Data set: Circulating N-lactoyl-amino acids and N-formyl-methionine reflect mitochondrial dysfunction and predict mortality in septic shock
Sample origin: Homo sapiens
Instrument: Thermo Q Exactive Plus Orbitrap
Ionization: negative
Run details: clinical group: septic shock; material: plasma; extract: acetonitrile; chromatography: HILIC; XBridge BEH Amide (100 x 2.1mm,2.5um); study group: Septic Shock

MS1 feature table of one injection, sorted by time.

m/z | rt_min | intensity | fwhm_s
232.028 | 2.57 | 6.5e4 | 8
201.077 | 2.57 | 6.3e4 | 19
490.979 | 2.57 | 6.2e4 | 13
673.327 | 2.57 | 5.9e4 | 12
136.023 | 2.57 | 5.5e4 | 7
70.018 | 2.57 | 5.3e4 | 9
218.031 | 2.59 | 7.2e5 | 18
283.192 | 2.59 | 5.7e5 | 15
112.079 | 2.59 | 4.4e5 | 12
195.066 | 2.59 | 4.4e5 | 12
336.160 | 2.59 | 2.6e5 | 12
469.226 | 2.59 | 2.1e5 | 8
389.092 | 2.59 | 1.9e5 | 13
192.067 | 2.59 | 1.9e5 | 13
175.025 | 2.59 | 1.7e5 | 18
140.989 | 2.59 | 1.6e5 | 12
88.004 | 2.59 | 1.6e5 | 11
315.136 | 2.59 | 1.6e5 | 11
115.944 | 2.59 | 1.5e5 | 11
243.063 | 2.59 | 1.5e5 | 9
252.011 | 2.59 | 1.4e5 | 11
149.036 | 2.59 | 1.4e5 | 8
531.314 | 2.59 | 1.4e5 | 14
552.948 | 2.59 | 1.3e5 | 21
166.051 | 2.59 | 1.2e5 | 12
135.030 | 2.59 | 1.2e5 | 14
99.739 | 2.59 | 1.2e5 | 6
108.032 | 2.59 | 1.1e5 | 9
609.364 | 2.59 | 9.5e4 | 11
104.038 | 2.59 | 9.1e4 | 8
229.144 | 2.59 | 9.0e4 | 14
165.029 | 2.59 | 8.9e4 | 6
179.035 | 2.59 | 8.6e4 | 12
453.023 | 2.59 | 8.1e4 | 13
344.027 | 2.59 | 7.7e4 | 17
201.113 | 2.59 | 7.6e4 | 7
362.157 | 2.59 | 7.5e4 | 7
179.028 | 2.59 | 7.4e4 | 13
210.009 | 2.59 | 7.1e4 | 9
102.020 | 2.59 | 6.7e4 | 20
144.000 | 2.59 | 6.7e4 | 9
337.168 | 2.59 | 6.4e4 | 13
918.543 | 2.59 | 6.2e4 | 11
122.007 | 2.59 | 5.9e4 | 19
311.169 | 2.59 | 5.6e4 | 5
416.247 | 2.59 | 5.2e4 | 7
103.004 | 2.61 | 7.4e5 | 16
133.041 | 2.61 | 4.1e5 | 15
356.176 | 2.61 | 3.6e5 | 12
295.111 | 2.61 | 2.6e5 | 9
113.024 | 2.61 | 2.2e5 | 39
174.043 | 2.61 | 2.2e5 | 11
156.012 | 2.61 | 2.0e5 | 18
499.292 | 2.61 | 1.8e5 | 12
189.113 | 2.61 | 1.8e5 | 8
158.950 | 2.61 | 1.6e5 | 9
109.015 | 2.61 | 1.5e5 | 12
98.007 | 2.61 | 1.3e5 | 11
157.050 | 2.61 | 1.2e5 | 12
288.603 | 2.61 | 1.2e5 | 6
112.329 | 2.61 | 1.1e5 | 12
168.028 | 2.61 | 1.0e5 | 13
476.337 | 2.61 | 9.0e4 | 14
301.121 | 2.61 | 8.5e4 | 18
319.140 | 2.61 | 7.9e4 | 9
344.157 | 2.61 | 7.3e4 | 13
98.036 | 2.61 | 6.6e4 | 36
281.983 | 2.61 | 5.8e4 | 8
119.046 | 2.61 | 5.7e4 | 12
123.015 | 2.61 | 5.1e4 | 11
513.778 | 2.63 | 8.6e5 | 11
449.337 | 2.63 | 3.6e5 | 12
924.319 | 2.63 | 1.9e5 | 28
74.025 | 2.63 | 1.5e5 | 9
963.598 | 2.63 | 1.5e5 | 14
117.051 | 2.63 | 1.4e5 | 5
173.082 | 2.63 | 1.3e5 | 11
407.035 | 2.63 | 1.2e5 | 16
97.030 | 2.63 | 1.2e5 | 11
546.285 | 2.63 | 8.9e4 | 11
100.787 | 2.63 | 8.8e4 | 7
122.976 | 2.63 | 8.6e4 | 34
392.212 | 2.63 | 8.4e4 | 16
969.317 | 2.63 | 8.2e4 | 18
489.152 | 2.63 | 8.2e4 | 16
99.002 | 2.63 | 8.1e4 | 14
279.057 | 2.63 | 7.4e4 | 9
442.264 | 2.63 | 7.3e4 | 21
179.071 | 2.63 | 7.2e4 | 11
225.077 | 2.63 | 6.6e4 | 6
185.082 | 2.63 | 5.7e4 | 8
126.031 | 2.63 | 5.5e4 | 22
131.035 | 2.65 | 1.9e5 | 13
465.306 | 2.65 | 1.7e5 | 12
694.408 | 2.65 | 1.7e5 | 9
517.285 | 2.65 | 9.5e4 | 8
737.933 | 2.65 | 9.5e4 | 11
161.056 | 2.65 | 8.6e4 | 13
132.970 | 2.65 | 7.2e4 | 26
86.999 | 2.65 | 4.4e4 | 14
89.013 | 2.67 | 2.7e5 | 25
87.006 | 2.67 | 2.2e5 | 11
92.023 | 2.67 | 1.8e5 | 22
194.906 | 2.67 | 1.4e5 | 45
133.051 | 2.67 | 1.1e5 | 33
199.007 | 2.67 | 9.7e4 | 14
87.036 | 2.67 | 9.7e4 | 8
552.318 | 2.67 | 9.1e4 | 12
99.739 | 2.67 | 8.7e4 | 7
448.442 | 2.67 | 8.3e4 | 8
165.092 | 2.67 | 6.7e4 | 25
87.020 | 2.67 | 5.7e4 | 16
600.229 | 2.67 | 5.2e4 | 7
118.062 | 2.67 | 5.1e4 | 22
233.155 | 2.67 | 4.7e4 | 15
323.020 | 2.67 | 4.0e4 | 13
713.357 | 2.69 | 1.3e5 | 11
964.601 | 2.69 | 8.8e4 | 15
213.017 | 2.69 | 6.4e4 | 5
210.044 | 2.71 | 2.6e5 | 20
96.970 | 2.71 | 2.3e5 | 8
98.967 | 2.71 | 1.1e5 | 16
117.069 | 2.71 | 7.7e4 | 12
598.268 | 2.71 | 7.4e4 | 31
202.036 | 2.71 | 6.2e4 | 7
667.345 | 2.71 | 5.1e4 | 8
165.029 | 2.71 | 4.2e4 | 8
73.030 | 2.73 | 6.7e5 | 7
143.108 | 2.73 | 6.1e5 | 14
117.051 | 2.73 | 3.6e5 | 12
549.235 | 2.73 | 2.0e5 | 39
227.087 | 2.73 | 1.7e5 | 15
448.617 | 2.73 | 7.3e4 | 9
118.005 | 2.73 | 3.8e4 | 28
563.021 | 2.75 | 1.4e5 | 16
706.392 | 2.75 | 8.3e4 | 13
140.047 | 2.75 | 7.1e4 | 39
542.041 | 2.75 | 6.2e4 | 12
100.787 | 2.75 | 5.4e4 | 6
545.053 | 2.75 | 4.6e4 | 8
516.018 | 2.77 | 2.0e5 | 13
74.025 | 2.77 | 1.1e5 | 16
86.981 | 2.77 | 7.2e4 | 22
102.010 | 2.77 | 4.5e4 | 5
295.052 | 2.77 | 3.9e4 | 6
165.078 | 2.77 | 3.5e4 | 11
245.231 | 2.77 | 3.0e4 | 9
129.019 | 2.79 | 3.8e5 | 5
90.022 | 2.79 | 1.3e5 | 22
293.055 | 2.79 | 1.0e5 | 11
167.034 | 2.79 | 5.8e4 | 12
453.530 | 2.79 | 4.0e4 | 19
117.749 | 2.79 | 3.8e4 | 15
397.151 | 2.79 | 3.6e4 | 9
158.871 | 2.79 | 3.4e4 | 12
116.368 | 2.79 | 3.4e4 | 9
257.078 | 2.80 | 3.1e5 | 12
117.042 | 2.80 | 9.4e4 | 20
117.070 | 2.80 | 8.2e4 | 25
117.060 | 2.82 | 4.0e5 | 26
117.061 | 2.82 | 3.3e5 | 15
541.039 | 2.82 | 2.8e5 | 14
544.050 | 2.82 | 1.8e5 | 14
117.062 | 2.82 | 1.2e5 | 21
100.263 | 2.82 | 6.9e4 | 7
132.020 | 2.82 | 5.9e4 | 46
490.003 | 2.82 | 5.2e4 | 14
571.085 | 2.82 | 4.2e4 | 11
543.034 | 2.82 | 4.1e4 | 13
105.038 | 2.82 | 3.5e4 | 26
236.971 | 2.82 | 3.2e4 | 12
71.050 | 2.84 | 2.5e5 | 26
169.012 | 2.84 | 1.9e5 | 21
117.098 | 2.84 | 1.8e5 | 20
566.030 | 2.84 | 9.9e4 | 15
125.900 | 2.84 | 5.6e4 | 6
117.074 | 2.84 | 5.1e4 | 12
147.947 | 2.84 | 4.7e4 | 24
125.035 | 2.84 | 4.4e4 | 19
345.094 | 2.84 | 4.3e4 | 8
143.021 | 2.84 | 3.9e4 | 24
320.073 | 2.84 | 2.8e4 | 7
114.936 | 2.86 | 1.5e5 | 18
99.045 | 2.86 | 1.5e5 | 21
87.036 | 2.86 | 8.2e4 | 22
317.099 | 2.86 | 4.2e4 | 8
117.052 | 2.88 | 3.6e5 | 19
87.007 | 2.88 | 1.5e5 | 13
114.997 | 2.88 | 8.0e4 | 27
645.051 | 2.88 | 4.1e4 | 6
416.247 | 2.88 | 3.7e4 | 11
87.012 | 2.90 | 1.2e5 | 14
118.041 | 2.90 | 9.2e4 | 47
583.256 | 2.90 | 7.9e4 | 12
235.119 | 2.90 | 7.6e4 | 17
159.077 | 2.90 | 7.2e4 | 11
87.014 | 2.90 | 3.4e4 | 13
659.358 | 2.90 | 3.1e4 | 12
197.007 | 2.92 | 1.3e5 | 18
159.066 | 2.92 | 7.8e4 | 18
